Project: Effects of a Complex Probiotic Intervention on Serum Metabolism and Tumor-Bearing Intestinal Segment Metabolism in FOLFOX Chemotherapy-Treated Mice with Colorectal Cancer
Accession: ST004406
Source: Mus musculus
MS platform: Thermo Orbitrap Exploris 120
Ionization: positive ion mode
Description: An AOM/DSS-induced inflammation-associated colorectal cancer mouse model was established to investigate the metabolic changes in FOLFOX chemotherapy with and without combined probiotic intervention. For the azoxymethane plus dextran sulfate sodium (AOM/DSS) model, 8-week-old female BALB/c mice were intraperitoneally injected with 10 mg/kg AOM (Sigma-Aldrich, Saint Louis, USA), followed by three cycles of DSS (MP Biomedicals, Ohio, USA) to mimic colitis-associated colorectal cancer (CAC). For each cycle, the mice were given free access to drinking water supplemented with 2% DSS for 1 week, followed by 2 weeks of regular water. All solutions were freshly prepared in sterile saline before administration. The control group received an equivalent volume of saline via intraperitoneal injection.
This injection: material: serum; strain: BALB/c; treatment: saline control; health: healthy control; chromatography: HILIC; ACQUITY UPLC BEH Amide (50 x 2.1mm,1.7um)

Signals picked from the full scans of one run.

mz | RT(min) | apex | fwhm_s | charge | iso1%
647.511 | 1.85 | 7.3e5 | 4 | - | -
602.415 | 1.85 | 7.0e5 | 3 | - | -
1051.668 | 1.85 | 5.7e5 | 4 | - | -
140.002 | 1.86 | 2.2e6 | 12 | - | -
975.679 | 1.86 | 1.6e6 | 3 | - | -
745.585 | 1.86 | 1.6e6 | 5 | 1 | 59
521.291 | 1.86 | 1.6e6 | 3 | - | -
961.659 | 1.86 | 1.3e6 | 3 | - | -
1027.663 | 1.86 | 1.3e6 | 2 | 1 | 79
600.400 | 1.86 | 1.3e6 | 4 | 1 | 35
455.187 | 1.86 | 1.3e6 | 3 | - | -
502.327 | 1.86 | 1.2e6 | 6 | - | -
985.659 | 1.86 | 1.2e6 | 3 | - | -
594.485 | 1.86 | 1.1e6 | 3 | - | -
115.631 | 1.86 | 8.6e5 | 3 | - | -
598.387 | 1.86 | 8.5e5 | 4 | - | -
618.307 | 1.86 | 7.8e5 | 4 | - | -
130.086 | 1.86 | 7.5e5 | 5 | - | -
113.076 | 1.86 | 7.3e5 | 4 | - | -
817.677 | 1.86 | 5.8e5 | 4 | - | -
127.031 | 1.86 | 4.9e5 | 3 | - | -
548.311 | 1.86 | 4.5e5 | 4 | - | -
566.417 | 1.87 | 2.8e6 | 5 | 1 | 39
1013.653 | 1.87 | 2.7e6 | 3 | - | -
497.390 | 1.87 | 2.4e6 | 4 | - | -
110.298 | 1.87 | 1.9e6 | 3 | - | -
1021.629 | 1.87 | 1.7e6 | 3 | 1 | 68
596.371 | 1.87 | 1.4e6 | 3 | - | -
184.077 | 1.87 | 1.2e6 | 5 | - | -
181.028 | 1.87 | 1.2e6 | 12 | - | -
228.098 | 1.87 | 1.1e6 | 3 | - | -
1026.660 | 1.87 | 1.1e6 | 4 | - | -
124.086 | 1.87 | 1.1e6 | 4 | - | -
576.400 | 1.87 | 9.4e5 | 4 | - | -
1053.622 | 1.87 | 9.3e5 | 3 | - | -
509.344 | 1.87 | 8.9e5 | 5 | - | -
158.012 | 1.87 | 8.5e5 | 12 | - | -
594.307 | 1.87 | 8.2e5 | 3 | - | -
1046.640 | 1.87 | 6.7e5 | 5 | - | -
118.186 | 1.88 | 1.9e6 | 5 | - | -
977.657 | 1.88 | 1.7e6 | 3 | - | -
1061.657 | 1.88 | 1.7e6 | 6 | 1 | 61
997.626 | 1.88 | 1.7e6 | 3 | - | -
574.384 | 1.88 | 1.7e6 | 3 | 1 | 33
1050.660 | 1.88 | 8.7e5 | 3 | - | -
1003.669 | 1.88 | 7.7e5 | 3 | - | -
120.853 | 1.88 | 7.3e5 | 3 | - | -
1077.689 | 1.88 | 7.2e5 | 5 | - | -
1039.160 | 1.88 | 7.0e5 | 3 | - | -
165.051 | 1.88 | 6.5e5 | 11 | - | -
551.312 | 1.88 | 6.4e5 | 5 | - | -
1105.718 | 1.89 | 2.6e6 | 3 | - | -
480.308 | 1.89 | 2.4e6 | 3 | - | -
560.369 | 1.89 | 2.2e6 | 3 | - | -
592.471 | 1.89 | 2.2e6 | 4 | - | -
1119.730 | 1.89 | 1.8e6 | 3 | - | -
1117.718 | 1.89 | 1.4e6 | 3 | - | -
747.600 | 1.89 | 1.3e6 | 4 | - | -
115.631 | 1.89 | 1.2e6 | 3 | - | -
1001.656 | 1.89 | 7.4e5 | 4 | - | -
717.551 | 1.90 | 2.8e6 | 4 | 1 | 52
566.456 | 1.90 | 2.4e6 | 4 | - | -
751.462 | 1.90 | 1.5e6 | 3 | 1 | 47
199.001 | 1.90 | 7.1e5 | 13 | - | -
149.023 | 1.90 | 4.3e5 | 61 | - | -
118.746 | 1.91 | 1.9e6 | 3 | - | -
564.439 | 1.91 | 1.9e6 | 3 | - | -
582.424 | 1.91 | 1.8e6 | 3 | - | -
590.383 | 1.91 | 1.3e6 | 3 | - | -
116.191 | 1.92 | 2.9e6 | 3 | - | -
909.546 | 1.92 | 1.7e6 | 3 | - | -
116.638 | 1.92 | 9.9e5 | 3 | - | -
1048.662 | 1.92 | 8.7e5 | 4 | - | -
118.410 | 1.92 | 7.8e5 | 3 | - | -
100.622 | 1.94 | 2.4e6 | 3 | - | -
468.309 | 1.94 | 1.6e6 | 3 | - | -
131.094 | 1.94 | 1.5e6 | 3 | - | -
1054.688 | 1.94 | 1.1e6 | 3 | - | -
131.344 | 1.94 | 5.0e5 | 3 | - | -
116.079 | 1.95 | 2.9e6 | 2 | - | -
115.744 | 1.95 | 2.2e6 | 3 | - | -
115.855 | 1.95 | 1.4e6 | 3 | - | -
130.588 | 1.95 | 1.0e6 | 3 | - | -
859.531 | 1.96 | 3.0e6 | 3 | - | -
113.412 | 1.96 | 1.8e6 | 7 | - | -
113.076 | 1.97 | 2.6e6 | 3 | - | -
115.631 | 1.97 | 2.3e6 | 3 | - | -
130.086 | 1.97 | 1.6e6 | 4 | - | -
130.083 | 1.97 | 9.8e5 | 3 | - | -
861.547 | 1.98 | 2.3e6 | 4 | - | -
104.107 | 1.98 | 2.0e6 | 6 | - | -
127.031 | 1.98 | 1.7e6 | 4 | - | -
124.083 | 1.98 | 1.0e6 | 4 | - | -
1015.161 | 1.98 | 8.2e5 | 3 | - | -
479.332 | 1.99 | 2.5e6 | 5 | - | -
124.086 | 1.99 | 2.1e6 | 4 | - | -
124.210 | 1.99 | 1.2e6 | 3 | - | -
1002.655 | 2.00 | 3.0e6 | 3 | - | -
1001.653 | 2.00 | 2.7e6 | 3 | - | -
496.048 | 2.00 | 2.7e6 | 3 | - | -
1029.627 | 2.00 | 2.5e6 | 3 | - | -
515.313 | 2.00 | 1.3e6 | 3 | - | -
594.308 | 2.00 | 1.2e6 | 3 | - | -
504.307 | 2.01 | 3.0e6 | 3 | - | -
554.391 | 2.01 | 2.3e6 | 4 | - | -
987.638 | 2.01 | 9.2e5 | 3 | - | -
949.622 | 2.02 | 2.9e6 | 3 | 1 | 48
492.308 | 2.02 | 2.5e6 | 3 | - | -
537.169 | 2.02 | 1.7e6 | 3 | - | -
516.305 | 2.02 | 1.6e6 | 3 | - | -
746.374 | 2.02 | 1.2e6 | 3 | - | -
532.280 | 2.02 | 1.2e6 | 3 | - | -
704.577 | 2.02 | 1.1e6 | 5 | - | -
995.607 | 2.02 | 1.1e6 | 2 | - | -
342.336 | 2.02 | 6.3e5 | 2 | - | -
888.566 | 2.02 | 5.2e5 | 4 | - | -
138.055 | 2.03 | 2.5e6 | 3 | - | -
516.248 | 2.03 | 2.0e6 | 2 | 1 | 27
812.543 | 2.03 | 1.7e6 | 5 | 1 | 54
490.290 | 2.03 | 1.5e6 | 3 | 1 | 27
582.319 | 2.03 | 1.4e6 | 3 | - | -
416.336 | 2.03 | 1.1e6 | 3 | - | -
574.315 | 2.03 | 1.1e6 | 3 | 1 | 28
460.281 | 2.03 | 8.3e5 | 2 | - | -
722.372 | 2.03 | 8.2e5 | 3 | - | -
814.686 | 2.03 | 8.1e5 | 4 | 1 | 36
377.146 | 2.03 | 7.1e5 | 3 | - | -
466.292 | 2.03 | 4.3e5 | 3 | - | -
811.668 | 2.03 | 3.8e5 | 4 | - | -
186.221 | 2.03 | 3.3e5 | 7 | - | -
629.544 | 2.03 | 2.3e5 | 3 | - | -
758.569 | 2.05 | 2.7e6 | 8 | 1 | 51
786.600 | 2.05 | 1.7e6 | 7 | 1 | 52
492.249 | 2.05 | 1.6e6 | 3 | - | -
506.264 | 2.05 | 1.4e6 | 3 | - | -
562.325 | 2.05 | 1.0e6 | 4 | 1 | 34
575.123 | 2.05 | 7.7e5 | 3 | - | -
533.324 | 2.05 | 7.6e5 | 2 | - | -
436.281 | 2.05 | 6.9e5 | 3 | - | -
171.149 | 2.05 | 6.3e5 | 35 | - | -
672.408 | 2.05 | 6.3e5 | 7 | 2 | 70
313.273 | 2.05 | 5.9e5 | 3 | - | -
562.348 | 2.05 | 5.3e5 | 2 | - | -
784.583 | 2.05 | 5.2e5 | 7 | - | -
650.395 | 2.05 | 4.8e5 | 7 | 2 | 73
127.098 | 2.05 | 4.7e5 | 3 | - | -
219.076 | 2.05 | 4.5e5 | 9 | - | -
88.076 | 2.05 | 4.3e5 | 33 | - | -
909.545 | 2.05 | 4.3e5 | 5 | - | -
810.599 | 2.05 | 4.2e5 | 7 | - | -
806.568 | 2.05 | 3.9e5 | 7 | 1 | 55
114.091 | 2.05 | 3.0e5 | 34 | - | -
731.605 | 2.05 | 3.0e5 | 4 | - | -
808.512 | 2.05 | 2.7e5 | 3 | - | -
502.326 | 2.05 | 2.6e5 | 3 | - | -
840.572 | 2.05 | 2.6e5 | 3 | - | -
632.313 | 2.05 | 2.0e5 | 3 | - | -
839.560 | 2.05 | 1.9e5 | 3 | - | -
785.514 | 2.05 | 1.8e5 | 3 | - | -
102.055 | 2.05 | 1.7e5 | 23 | - | -
689.558 | 2.05 | 1.7e5 | 5 | - | -
834.601 | 2.05 | 1.6e5 | 6 | - | -
466.329 | 2.06 | 1.4e6 | 3 | 1 | 23
538.386 | 2.06 | 1.2e6 | 5 | 1 | 26
694.421 | 2.06 | 6.9e5 | 9 | 2 | 65
782.569 | 2.06 | 6.4e5 | 7 | - | -
114.066 | 2.06 | 6.2e5 | 35 | - | -
452.277 | 2.06 | 6.2e5 | 3 | - | -
490.326 | 2.06 | 5.7e5 | 3 | - | -
100.039 | 2.06 | 5.1e5 | 16 | - | -
171.092 | 2.06 | 5.0e5 | 16 | - | -
925.518 | 2.06 | 4.5e5 | 4 | 1 | 34
588.365 | 2.06 | 3.9e5 | 3 | - | -
122.071 | 2.06 | 3.5e5 | 25 | - | -
86.060 | 2.06 | 3.3e5 | 22 | - | -
762.527 | 2.06 | 3.1e5 | 5 | - | -
737.579 | 2.06 | 2.9e5 | 3 | - | -
514.229 | 2.06 | 2.9e5 | 3 | - | -
326.196 | 2.06 | 2.5e5 | 3 | - | -
791.562 | 2.06 | 2.4e5 | 4 | - | -
344.228 | 2.06 | 1.7e5 | 18 | - | -
514.292 | 2.06 | 1.4e5 | 3 | - | -
288.217 | 2.07 | 1.5e6 | 3 | - | -
128.082 | 2.07 | 1.4e6 | 24 | - | -
85.076 | 2.07 | 1.1e6 | 16 | - | -
479.229 | 2.07 | 7.8e5 | 5 | 1 | 30
412.305 | 2.07 | 6.7e5 | 3 | - | -
358.259 | 2.07 | 6.2e5 | 4 | - | -
275.142 | 2.07 | 5.0e5 | 2 | - | -
274.274 | 2.07 | 4.9e5 | 34 | - | -
381.253 | 2.07 | 4.0e5 | 4 | - | -
622.290 | 2.07 | 2.6e5 | 3 | - | -
920.585 | 2.07 | 2.4e5 | 3 | - | -
315.133 | 2.07 | 2.4e5 | 3 | - | -
129.102 | 2.07 | 2.3e5 | 13 | - | -
159.076 | 2.07 | 2.2e5 | 9 | - | -
101.071 | 2.07 | 2.2e5 | 33 | - | -
526.350 | 2.07 | 1.9e5 | 3 | - | -
570.458 | 2.07 | 1.8e5 | 20 | - | -
228.196 | 2.07 | 1.6e5 | 20 | - | -
